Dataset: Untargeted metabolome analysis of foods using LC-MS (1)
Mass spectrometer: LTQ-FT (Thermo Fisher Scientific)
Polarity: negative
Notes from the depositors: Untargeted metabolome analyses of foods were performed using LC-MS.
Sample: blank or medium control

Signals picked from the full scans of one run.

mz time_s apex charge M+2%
502.213 4533 6.1e2 - -
552.418 4536 1.4e3 - -
424.941 4536 1.2e3 - -
394.585 4536 1.2e3 - -
502.199 4536 8.3e2 - -
1104.815 4536 8.0e2 - -
368.280 4536 5.3e2 - -
421.263 4542 1.3e3 1 -
359.262 4542 1.0e3 - -
269.176 4542 6.0e2 - -
357.210 4552 5.6e2 - -
570.199 4552 5.2e2 - -
215.165 4556 6.4e2 - -
613.809 4559 1.9e3 - -
690.533 4559 1.8e3 - -
424.945 4559 9.1e2 - -
394.591 4559 9.0e2 - -
920.703 4559 8.1e2 - -
431.184 4559 7.0e2 - -
552.429 4562 1.2e3 - -
1104.832 4562 7.6e2 - -
1365.979 4569 1.2e3 - -
394.598 4572 1.3e3 - -
1381.038 4575 1.0e3 - -
271.228 4575 9.3e2 - -
502.216 4575 7.9e2 - -
343.213 4575 6.1e2 - -
789.208 4579 1.3e3 - -
424.963 4579 1.0e3 - -
470.243 4579 6.4e2 - -
640.969 4579 6.2e2 - -
789.180 4582 1.5e3 - -
424.951 4582 1.2e3 - -
460.363 4582 8.8e2 - -
920.708 4582 8.0e2 - -
313.238 4582 7.8e2 - -
361.278 4582 5.4e2 - -
368.292 4582 5.3e2 - -
339.236 4589 1.6e3 - -
318.219 4589 8.4e2 - -
